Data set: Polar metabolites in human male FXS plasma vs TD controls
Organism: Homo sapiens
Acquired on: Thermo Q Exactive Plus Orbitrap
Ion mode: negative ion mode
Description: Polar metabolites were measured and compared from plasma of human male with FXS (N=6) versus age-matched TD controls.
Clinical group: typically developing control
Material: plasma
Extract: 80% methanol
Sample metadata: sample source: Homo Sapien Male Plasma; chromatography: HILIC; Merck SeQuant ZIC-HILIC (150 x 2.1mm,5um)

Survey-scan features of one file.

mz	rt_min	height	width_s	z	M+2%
168.835	7.28	6.0e6	4	-	-
254.882	7.29	8.9e5	16	-	-
78.918	7.31	4.4e6	11	-	-
102.055	7.31	8.6e5	16	-	-
214.783	7.33	7.3e6	10	1	90
212.785	7.33	3.4e6	10	-	-
109.039	7.33	1.8e6	4	-	-
262.728	7.33	1.3e6	7	1	30
220.776	7.33	9.4e5	9	-	-
258.733	7.33	1.7e6	7	1	108
304.680	7.33	9.0e5	6	-	-
218.778	7.35	3.2e6	10	-	-
171.833	7.35	1.6e6	7	-	-
135.029	7.38	1.5e7	9	1	-
191.055	7.38	3.2e6	10	1	-
149.044	7.38	1.2e6	10	-	-
96.968	7.38	1.0e6	7	-	-
252.884	7.38	9.1e5	16	-	-
246.947	7.38	9.0e5	10	1	91
170.832	7.40	3.6e7	14	-	-
172.830	7.40	2.9e7	11	1	35
168.835	7.40	2.3e7	14	-	-
134.046	7.40	5.0e6	17	-	-
176.825	7.40	2.9e6	13	-	-
133.013	7.40	1.5e6	13	-	-
75.007	7.40	9.6e5	7	-	-
131.034	7.42	1.0e6	9	-	-
162.838	7.42	1.0e6	23	-	-
160.841	7.42	9.0e5	24	-	-
133.051	7.42	8.9e5	6	-	-
179.055	7.45	3.1e6	16	1	-
192.087	7.45	1.0e6	14	-	-
208.934	7.47	1.1e7	13	-	-
210.931	7.47	4.5e6	13	-	-
94.924	7.47	1.1e6	9	-	-
215.067	7.50	1.6e6	10	1	-
233.078	7.50	1.6e6	7	1	-
209.934	7.50	1.1e6	13	1	44
258.921	7.50	1.1e6	9	-	-
165.040	7.50	1.0e6	16	-	-
